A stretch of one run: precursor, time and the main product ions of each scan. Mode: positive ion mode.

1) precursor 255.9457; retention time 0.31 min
140.916 = 12
158.932 = 11
161.927 = 9
170.950 = 12
184.124 = 11
187.175 = 15
190.897 = 10
190.930 = 9
198.952 = 12
212.846 = 10
213.926 = 9
214.920 = 100
215.883 = 13
215.924 = 10
216.836 = 9
216.954 = 12
220.864 = 9
222.864 = 8
227.055 = 10
230.929 = 9
232.929 = 19
250.939 = 29
251.966 = 14

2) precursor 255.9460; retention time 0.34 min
112.925 = 11
134.169 = 10
141.924 = 9
158.935 = 34
161.004 = 9
169.202 = 5
170.924 = 8
172.930 = 7
176.936 = 10
190.941 = 11
194.858 = 8
198.941 = 29
200.864 = 12
200.932 = 9
213.912 = 11
214.882 = 7
214.919 = 100
215.923 = 8
216.836 = 4
217.868 = 6
232.929 = 20
233.935 = 6
234.923 = 10
239.949 = 8
250.938 = 13

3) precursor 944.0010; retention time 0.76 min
214.920 = 8
334.857 = 8
457.218 = 11
582.838 = 7
595.782 = 7
608.245 = 10
623.824 = 5
665.038 = 11
726.766 = 6
753.172 = 8
764.717 = 9
922.001 = 5
944.000 = 100

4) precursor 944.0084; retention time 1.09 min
677.296 = 12
833.696 = 6
848.740 = 11
857.658 = 8
863.586 = 8
866.499 = 9
911.511 = 12
943.998 = 100

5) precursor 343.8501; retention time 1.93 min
136.062 = 11
179.067 = 12
192.886 = 12
198.963 = 12
210.101 = 13
214.060 = 14
214.139 = 13
222.113 = 11
242.078 = 51
244.167 = 12
244.963 = 13
247.128 = 12
253.022 = 11
269.016 = 13
270.178 = 10
285.161 = 11
295.201 = 16
298.928 = 13
299.138 = 12
301.147 = 100
303.956 = 11
310.148 = 11
312.792 = 14
317.130 = 13
319.013 = 13
323.143 = 12
323.222 = 13
324.170 = 12
325.963 = 11
327.178 = 12
327.981 = 11
328.803 = 12
337.844 = 14
341.227 = 13
341.282 = 11
343.849 = 21

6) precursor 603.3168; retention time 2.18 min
219.189 = 11
233.125 = 12
244.086 = 11
244.130 = 32
247.115 = 14
280.138 = 11
285.123 = 13
286.165 = 14
315.181 = 12
315.958 = 12
317.144 = 16
345.080 = 12
352.132 = 11
372.210 = 11
376.180 = 11
381.223 = 13
394.675 = 14
418.909 = 15
429.828 = 19
446.669 = 12
474.123 = 11
519.569 = 11
525.703 = 12
536.115 = 15
541.683 = 14
542.920 = 12
547.261 = 13
560.936 = 16
562.775 = 12
590.797 = 14
593.769 = 13
595.665 = 14
599.721 = 15
601.134 = 14
601.236 = 13
603.318 = 100

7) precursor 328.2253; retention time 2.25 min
106.135 = 7
108.047 = 7
111.120 = 8
141.105 = 7
147.054 = 7
158.013 = 9
159.097 = 8
169.132 = 7
184.070 = 9
185.156 = 7
197.129 = 18
210.915 = 7
211.148 = 9
213.161 = 13
214.118 = 8
215.143 = 32
217.968 = 10
225.105 = 8
229.158 = 100
230.162 = 26
231.170 = 8
237.059 = 8
238.887 = 7
244.136 = 10
258.982 = 7
270.867 = 7
271.166 = 8
277.176 = 7
283.125 = 7
283.336 = 7
287.015 = 7
287.088 = 7
311.084 = 7
312.985 = 7
324.013 = 9
328.227 = 93

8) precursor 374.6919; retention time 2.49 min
94.068 = 12
104.060 = 13
110.070 = 12
136.074 = 12
137.069 = 12
141.070 = 13
150.053 = 13
167.083 = 43
169.137 = 11
183.151 = 13
185.096 = 32
195.074 = 20
202.106 = 12
215.085 = 21
217.136 = 43
226.156 = 17
227.159 = 11
233.095 = 19
234.108 = 12
241.146 = 12
243.081 = 25
244.167 = 100
245.162 = 11
246.132 = 14
257.094 = 11
261.092 = 16
307.049 = 12
312.145 = 13
328.143 = 13
340.130 = 17
350.201 = 11
350.693 = 11
361.732 = 14
364.199 = 11
371.454 = 12
373.131 = 14

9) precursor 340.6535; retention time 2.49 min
136.065 = 14
138.025 = 14
151.998 = 14
153.089 = 14
182.092 = 16
190.090 = 18
192.124 = 15
196.120 = 14
211.079 = 14
211.153 = 22
213.089 = 13
214.165 = 16
220.070 = 14
221.107 = 15
229.157 = 100
250.082 = 13
253.145 = 13
256.899 = 14
258.835 = 13
266.088 = 13
267.107 = 12
269.104 = 13
272.074 = 18
273.122 = 13
276.882 = 15
291.112 = 25
295.185 = 14
299.007 = 14
306.168 = 14
307.067 = 16
316.928 = 16
320.211 = 17
323.258 = 12
326.772 = 17
331.383 = 14
340.655 = 17

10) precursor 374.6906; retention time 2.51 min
116.067 = 12
122.062 = 12
129.101 = 14
157.077 = 10
167.081 = 40
175.086 = 13
185.091 = 22
195.076 = 12
213.091 = 10
215.091 = 21
217.136 = 23
230.137 = 12
232.915 = 11
233.104 = 12
243.083 = 12
244.167 = 100
244.213 = 17
245.161 = 27
260.158 = 11
261.094 = 10
262.096 = 10
274.020 = 12
276.177 = 13
288.829 = 14
320.133 = 11
323.168 = 13
325.088 = 10
333.955 = 11
334.016 = 11
340.132 = 16
348.161 = 10
359.127 = 17
365.681 = 11
366.701 = 11
369.131 = 11
372.820 = 13

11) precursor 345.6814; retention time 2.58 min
170.864 = 13
187.148 = 13
197.094 = 15
212.077 = 14
224.111 = 17
230.101 = 15
231.101 = 16
232.115 = 16
256.903 = 15
268.155 = 15
272.153 = 16
282.145 = 14
296.146 = 15
315.167 = 15
317.948 = 14
323.173 = 47
323.670 = 25
332.673 = 13
336.883 = 18
337.167 = 25
338.177 = 14
340.136 = 15
343.246 = 19
345.684 = 100

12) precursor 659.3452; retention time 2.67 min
120.087 = 18
129.110 = 15
136.069 = 16
180.122 = 16
209.107 = 14
217.136 = 14
229.173 = 18
239.164 = 16
245.114 = 100
246.122 = 32
268.161 = 25
284.210 = 14
303.183 = 14
312.197 = 15
313.228 = 19
318.963 = 17
330.207 = 13
332.216 = 13
356.167 = 15
367.234 = 14
389.200 = 21
415.233 = 20
439.226 = 15
489.236 = 59
490.242 = 16
544.784 = 15
557.817 = 18
560.288 = 17
561.286 = 14
575.071 = 17
579.319 = 16
634.455 = 14
636.691 = 18
636.756 = 19
657.836 = 15
659.343 = 32

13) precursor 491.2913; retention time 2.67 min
110.074 = 10
119.052 = 10
136.080 = 21
183.156 = 10
190.090 = 10
190.856 = 10
202.033 = 10
229.157 = 100
230.159 = 23
234.085 = 11
235.144 = 12
241.081 = 12
245.131 = 10
260.097 = 10
263.139 = 16
279.140 = 11
284.076 = 10
331.155 = 10
334.136 = 9
340.188 = 22
347.045 = 11
349.164 = 12
366.149 = 11
367.734 = 11
380.183 = 10
401.719 = 12
410.106 = 12
410.448 = 12
421.290 = 10
429.411 = 12
454.178 = 10
455.255 = 14
465.214 = 16
469.009 = 11
488.531 = 10
489.290 = 12

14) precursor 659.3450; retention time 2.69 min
133.056 = 6
217.134 = 15
218.141 = 6
245.116 = 100
247.120 = 6
259.097 = 7
268.170 = 10
269.166 = 9
278.127 = 9
297.204 = 7
298.168 = 6
344.198 = 7
360.066 = 7
387.245 = 26
392.190 = 16
413.217 = 7
415.237 = 12
416.234 = 6
427.252 = 10
442.233 = 8
459.376 = 11
471.217 = 7
472.232 = 10
489.238 = 38
490.238 = 17
491.247 = 9
493.886 = 9
529.852 = 9
545.792 = 7
560.269 = 9
600.607 = 7
613.776 = 8
632.382 = 8
633.258 = 7
653.277 = 11
659.343 = 8

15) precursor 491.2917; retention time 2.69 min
91.053 = 9
96.081 = 9
118.062 = 9
120.085 = 9
136.072 = 9
137.085 = 12
166.095 = 9
205.083 = 11
209.091 = 10
211.160 = 9
217.135 = 10
222.063 = 9
227.106 = 9
228.174 = 11
229.159 = 100
230.159 = 22
231.128 = 10
235.148 = 16
258.195 = 9
261.129 = 10
263.137 = 10
270.872 = 10
288.833 = 9
300.164 = 9
301.150 = 9
339.176 = 8
344.180 = 10
392.178 = 9
408.195 = 11
424.484 = 9
428.835 = 9
440.307 = 10
442.199 = 10
479.499 = 9
480.009 = 11
482.173 = 14

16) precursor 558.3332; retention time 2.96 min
129.104 = 13
136.065 = 11
140.916 = 11
222.125 = 11
228.890 = 12
247.056 = 11
263.143 = 45
264.153 = 11
292.121 = 11
325.827 = 11
340.845 = 16
346.145 = 11
360.193 = 100
361.201 = 30
362.194 = 13
413.250 = 14
424.156 = 14
442.965 = 11
458.686 = 13
458.771 = 14
461.194 = 13
474.218 = 11
487.858 = 12
515.167 = 13
525.265 = 12
529.540 = 15
529.939 = 13
534.366 = 11
540.221 = 12
545.323 = 11
549.730 = 11
552.578 = 11
555.987 = 12
556.254 = 13
558.329 = 29

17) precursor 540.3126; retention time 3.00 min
101.071 = 16
126.071 = 20
136.067 = 17
160.082 = 18
171.109 = 18
183.155 = 16
200.142 = 16
201.143 = 16
215.142 = 100
268.168 = 20
305.674 = 20
306.123 = 17
330.211 = 17
393.676 = 16
417.737 = 21
425.308 = 20
427.754 = 16
428.269 = 16
434.749 = 19
440.958 = 16
446.265 = 19
454.212 = 17
471.912 = 24
480.493 = 19
483.501 = 21
493.290 = 18
498.497 = 16
509.518 = 17
518.771 = 22
519.016 = 17
522.707 = 23
524.258 = 18
527.456 = 20
531.309 = 19
538.297 = 28
540.318 = 16

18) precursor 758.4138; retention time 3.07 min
100.041 = 11
129.106 = 10
136.062 = 9
184.117 = 10
199.112 = 30
217.134 = 17
218.139 = 9
227.105 = 14
229.112 = 9
230.104 = 10
250.016 = 11
268.173 = 11
301.171 = 10
344.186 = 100
345.192 = 34
376.168 = 9
415.245 = 9
417.258 = 12
441.233 = 9
444.243 = 10
472.141 = 9
472.242 = 10
473.716 = 14
477.737 = 16
491.263 = 19
581.950 = 11
587.104 = 11
588.306 = 84
589.305 = 48
590.323 = 11
660.354 = 9
682.929 = 10
694.359 = 9
741.152 = 14
754.575 = 12
758.421 = 48

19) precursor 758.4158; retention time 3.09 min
120.081 = 15
143.123 = 8
152.077 = 9
169.093 = 9
199.115 = 14
211.111 = 9
217.138 = 17
227.105 = 13
245.134 = 15
246.137 = 10
247.132 = 11
268.169 = 16
272.091 = 9
327.174 = 9
328.096 = 8
344.184 = 95
345.186 = 42
388.258 = 13
415.242 = 13
471.227 = 10
512.293 = 16
588.218 = 9
588.308 = 100
589.309 = 46
589.444 = 10
606.495 = 11
620.872 = 10
639.952 = 9
654.865 = 9
678.114 = 9
702.374 = 9
739.350 = 11
744.545 = 13
752.626 = 10
755.712 = 11
758.411 = 56

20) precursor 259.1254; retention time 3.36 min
103.054 = 8
105.074 = 12
116.997 = 9
120.078 = 9
127.055 = 15
130.888 = 8
154.068 = 8
155.074 = 10
156.070 = 10
178.894 = 6
179.067 = 9
180.063 = 7
181.075 = 6
182.076 = 8
188.142 = 7
198.943 = 7
201.061 = 6
213.104 = 6
213.958 = 8
217.954 = 9
220.885 = 7
233.167 = 10
236.921 = 4
238.890 = 7
245.115 = 6
256.100 = 10
257.111 = 12
259.126 = 100

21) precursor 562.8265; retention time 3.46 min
118.085 = 15
171.154 = 18
217.138 = 13
227.105 = 30
228.105 = 12
229.123 = 16
245.127 = 23
261.157 = 14
292.180 = 12
318.187 = 11
333.068 = 13
342.181 = 12
344.184 = 100
345.191 = 15
358.407 = 12
391.222 = 19
391.716 = 11
405.214 = 27
405.706 = 11
406.226 = 15
427.278 = 22
440.327 = 11
448.735 = 11
454.754 = 11
455.269 = 20
459.257 = 11
463.758 = 56
463.919 = 11
465.244 = 11
472.248 = 14
472.293 = 15
492.107 = 11
504.792 = 12
512.242 = 11
541.276 = 11
562.828 = 14

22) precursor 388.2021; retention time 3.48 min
126.055 = 32
171.155 = 100
182.014 = 35
186.061 = 33
195.013 = 33
199.148 = 67
203.052 = 33
221.056 = 33
225.066 = 38
226.112 = 37
230.092 = 33
248.117 = 39
249.105 = 35
250.094 = 38
255.082 = 38
264.066 = 38
300.099 = 36
304.153 = 44
319.827 = 35
331.111 = 37
343.077 = 50
354.001 = 52
366.141 = 35
367.654 = 33
368.184 = 33
369.181 = 39
383.194 = 40

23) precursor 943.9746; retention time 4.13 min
227.118 = 100
412.870 = 42
413.233 = 71
416.779 = 53
443.266 = 61
446.236 = 56
512.994 = 47
532.717 = 63
573.250 = 39
638.871 = 39
652.861 = 46
740.789 = 51
788.946 = 66
796.157 = 68
814.466 = 63
815.744 = 51
820.483 = 49
833.030 = 42
867.998 = 54
868.941 = 49
901.623 = 37
906.102 = 80
922.000 = 70
927.316 = 37
929.092 = 86
929.862 = 56
939.481 = 46
941.152 = 78
941.879 = 86

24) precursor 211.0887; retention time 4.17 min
88.953 = 6
114.909 = 4
115.058 = 20
116.059 = 10
124.115 = 5
139.053 = 3
140.051 = 14
142.067 = 8
143.073 = 6
166.058 = 6
166.135 = 3
167.064 = 8
168.063 = 6
169.076 = 14
191.055 = 4
192.068 = 11
193.077 = 13
194.079 = 12
196.154 = 3
201.939 = 6
211.089 = 100

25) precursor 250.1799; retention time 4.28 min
132.090 = 10
146.057 = 13
186.015 = 14
190.919 = 12
191.186 = 13
196.865 = 7
206.036 = 7
209.122 = 11
210.897 = 14
211.082 = 10
211.895 = 8
215.103 = 10
215.859 = 12
215.923 = 10
221.071 = 10
239.066 = 16
248.095 = 17
250.183 = 100

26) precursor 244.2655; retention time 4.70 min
116.080 = 8
136.931 = 6
141.091 = 8
176.901 = 9
189.055 = 11
192.875 = 10
195.055 = 11
203.083 = 9
203.205 = 5
219.000 = 9
222.902 = 6
244.266 = 100

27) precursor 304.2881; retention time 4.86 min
106.973 = 5
107.088 = 8
112.922 = 4
118.913 = 7
122.081 = 5
159.825 = 4
166.066 = 8
193.110 = 7
201.180 = 7
228.848 = 5
237.874 = 10
238.887 = 7
241.220 = 7
242.259 = 17
243.145 = 10
244.792 = 6
256.266 = 57
257.265 = 15
260.126 = 5
260.256 = 10
261.118 = 7
264.879 = 6
269.276 = 8
286.280 = 10
288.272 = 8
302.276 = 4
304.286 = 100

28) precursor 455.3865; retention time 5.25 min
126.997 = 9
132.094 = 8
149.022 = 10
172.950 = 8
174.855 = 10
184.116 = 10
210.848 = 9
211.146 = 9
214.922 = 12
225.885 = 12
246.865 = 9
248.844 = 9
255.855 = 10
257.052 = 11
259.789 = 9
262.225 = 13
262.876 = 9
304.910 = 10
334.882 = 13
344.043 = 13
352.345 = 11
375.389 = 9
376.708 = 10
378.306 = 9
394.299 = 9
394.955 = 10
396.311 = 18
397.310 = 8
399.351 = 9
415.275 = 11
415.736 = 9
426.971 = 10
434.338 = 10
446.715 = 8
453.186 = 8
455.387 = 100

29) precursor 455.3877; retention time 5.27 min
115.043 = 6
127.001 = 8
136.057 = 9
222.941 = 6
234.107 = 8
250.881 = 7
266.945 = 7
281.211 = 7
296.029 = 6
309.046 = 13
314.246 = 7
315.944 = 7
319.998 = 7
328.006 = 6
332.303 = 7
340.782 = 6
349.870 = 9
350.287 = 7
353.185 = 7
369.261 = 10
378.305 = 12
379.299 = 7
383.969 = 7
394.971 = 8
395.295 = 7
396.315 = 25
396.871 = 9
398.263 = 6
398.318 = 7
409.864 = 8
410.029 = 10
411.057 = 7
428.036 = 7
432.859 = 7
453.339 = 7
455.387 = 100

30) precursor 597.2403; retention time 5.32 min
136.932 = 18
147.912 = 9
192.960 = 12
228.983 = 9
237.031 = 9
242.984 = 8
255.044 = 9
275.028 = 8
280.976 = 23
282.981 = 8
286.990 = 8
298.982 = 19
300.988 = 8
318.104 = 8
361.146 = 11
362.819 = 9
373.024 = 11
388.241 = 10
391.027 = 10
417.169 = 17
418.178 = 9
421.245 = 8
435.060 = 8
435.089 = 8
435.187 = 17
439.104 = 9
453.197 = 21
454.195 = 9
475.679 = 8
482.824 = 8
491.952 = 9
492.239 = 8
499.449 = 11
523.205 = 8
595.311 = 8
597.238 = 100

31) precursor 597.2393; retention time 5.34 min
118.924 = 10
136.933 = 17
151.078 = 6
192.956 = 7
194.150 = 5
228.980 = 5
236.991 = 6
244.953 = 6
271.976 = 7
280.977 = 19
281.177 = 10
294.983 = 6
298.985 = 9
316.986 = 5
350.752 = 5
355.008 = 5
371.243 = 5
373.029 = 9
375.027 = 5
379.173 = 11
406.196 = 7
409.096 = 6
417.173 = 15
436.201 = 8
439.104 = 15
453.191 = 18
455.191 = 5
488.205 = 5
498.680 = 5
500.841 = 5
501.536 = 5
523.211 = 5
526.250 = 6
527.483 = 5
573.298 = 7
597.241 = 100

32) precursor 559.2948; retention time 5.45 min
155.020 = 8
200.042 = 5
207.216 = 6
211.950 = 5
215.932 = 5
228.896 = 6
261.044 = 5
268.041 = 5
276.997 = 6
299.260 = 100
300.265 = 19
301.274 = 7
317.063 = 10
323.236 = 6
353.144 = 5
379.228 = 9
380.241 = 9
381.083 = 5
381.312 = 5
387.277 = 6
397.104 = 5
408.782 = 8
452.006 = 6
468.238 = 5
479.007 = 6
499.751 = 5
512.134 = 6
523.275 = 26
524.280 = 10
526.524 = 5
536.092 = 7
539.652 = 9
541.174 = 6
541.283 = 21
542.284 = 6
557.310 = 6

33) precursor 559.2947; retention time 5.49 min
95.087 = 10
98.982 = 8
109.100 = 7
140.921 = 9
152.150 = 6
153.168 = 9
155.010 = 9
173.029 = 8
185.942 = 8
225.225 = 9
228.842 = 6
230.928 = 6
296.954 = 7
299.110 = 7
299.261 = 100
300.263 = 7
322.136 = 7
335.074 = 14
343.792 = 8
359.817 = 7
360.130 = 7
379.228 = 8
387.281 = 11
388.272 = 7
398.914 = 12
410.763 = 8
418.164 = 9
419.772 = 7
420.755 = 10
469.194 = 7
474.166 = 7
491.150 = 8
517.110 = 9
519.692 = 9
525.271 = 8
536.677 = 8

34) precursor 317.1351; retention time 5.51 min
91.053 = 23
124.120 = 19
128.025 = 19
135.930 = 19
136.934 = 37
154.945 = 20
187.064 = 19
192.960 = 27
195.069 = 22
196.076 = 17
200.076 = 26
205.873 = 26
213.077 = 26
224.253 = 24
229.109 = 21
230.904 = 23
234.969 = 19
239.924 = 22
251.935 = 18
252.105 = 20
254.281 = 18
256.268 = 19
258.102 = 16
268.816 = 30
269.152 = 14
269.858 = 15
285.069 = 21
288.197 = 23
291.071 = 25
299.125 = 100
302.051 = 21
303.110 = 20
308.124 = 22
312.795 = 25
314.313 = 39
315.124 = 14

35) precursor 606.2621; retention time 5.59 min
95.085 = 8
136.060 = 9
137.132 = 9
151.149 = 9
178.112 = 8
204.990 = 9
235.158 = 9
252.924 = 10
269.038 = 9
283.022 = 73
301.029 = 9
302.978 = 8
312.099 = 8
325.027 = 8
327.255 = 100
328.260 = 15
373.027 = 8
459.389 = 8
465.222 = 10
469.048 = 8
477.333 = 8
493.241 = 9
494.669 = 8
508.118 = 8
521.193 = 9
545.244 = 9
548.229 = 11
551.288 = 11
560.922 = 9
563.259 = 21
563.520 = 10
564.238 = 10
574.069 = 9
602.812 = 8
603.770 = 10
604.351 = 8

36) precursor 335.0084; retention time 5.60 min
95.089 = 11
110.976 = 12
118.921 = 43
124.992 = 11
125.134 = 13
127.037 = 12
136.933 = 45
137.132 = 11
154.942 = 39
172.956 = 11
192.956 = 16
196.966 = 13
204.944 = 13
210.969 = 29
218.092 = 23
220.953 = 28
223.976 = 11
224.947 = 12
228.980 = 22
238.960 = 18
243.233 = 14
256.975 = 11
258.931 = 12
285.294 = 15
295.923 = 13
298.986 = 35
300.984 = 13
304.917 = 12
316.995 = 39
317.136 = 15
318.012 = 14
324.991 = 13
327.256 = 100
328.257 = 52
328.283 = 15
335.007 = 33

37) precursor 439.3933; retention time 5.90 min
136.065 = 6
152.995 = 7
185.086 = 6
230.167 = 6
247.068 = 7
260.302 = 7
265.252 = 11
273.184 = 8
284.901 = 5
304.844 = 6
328.251 = 7
328.720 = 7
336.321 = 5
349.253 = 8
352.192 = 11
354.738 = 7
360.919 = 7
362.304 = 7
364.825 = 5
367.383 = 8
378.250 = 6
380.319 = 35
381.316 = 14
385.327 = 5
387.755 = 5
389.257 = 8
400.799 = 5
403.323 = 5
410.344 = 6
411.009 = 8
412.239 = 4
417.741 = 5
420.726 = 8
422.127 = 7
437.248 = 6
439.393 = 100

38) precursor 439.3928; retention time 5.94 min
137.134 = 1
190.933 = 2
192.963 = 1
194.189 = 1
223.057 = 2
238.887 = 1
240.985 = 1
247.245 = 2
265.255 = 6
266.258 = 4
276.237 = 1
282.282 = 3
289.191 = 1
315.128 = 2
322.211 = 1
322.279 = 1
334.269 = 2
334.316 = 5
336.333 = 3
337.332 = 4
351.131 = 2
351.762 = 1
357.373 = 1
362.312 = 2
369.138 = 2
373.338 = 1
380.320 = 46
381.322 = 10
382.324 = 3
386.327 = 2
395.407 = 1
397.132 = 2
420.217 = 2
431.264 = 2
436.309 = 2
439.394 = 100

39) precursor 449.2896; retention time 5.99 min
109.100 = 10
142.952 = 9
204.961 = 8
235.112 = 9
265.167 = 8
272.918 = 10
306.952 = 10
327.261 = 8
341.234 = 10
344.017 = 10
353.062 = 10
359.372 = 10
365.146 = 30
366.153 = 8
369.135 = 11
383.158 = 20
388.065 = 9
394.781 = 10
399.089 = 11
401.165 = 16
403.223 = 8
405.095 = 8
407.167 = 8
408.167 = 11
409.192 = 9
410.130 = 9
413.306 = 8
420.178 = 10
423.169 = 11
424.179 = 9
425.185 = 8
431.189 = 9
432.318 = 8
437.169 = 9
442.198 = 16
449.289 = 100

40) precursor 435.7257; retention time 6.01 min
136.067 = 48
136.927 = 96
175.002 = 56
182.997 = 48
192.955 = 52
243.809 = 49
249.039 = 51
250.815 = 61
273.013 = 60
286.821 = 58
298.983 = 49
308.204 = 60
309.203 = 55
327.048 = 82
335.155 = 50
351.128 = 74
373.158 = 67
374.069 = 51
380.315 = 100
383.000 = 75
387.148 = 50
388.154 = 55
395.857 = 55
405.167 = 49
407.958 = 57
411.162 = 56
417.165 = 57
417.206 = 55
424.287 = 65
428.122 = 64
429.180 = 64
433.364 = 52
433.692 = 52
434.135 = 51
434.218 = 58
435.728 = 90

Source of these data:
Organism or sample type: Cutibacterium acnes
Acquired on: maXis
Run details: medium: BHI
Project: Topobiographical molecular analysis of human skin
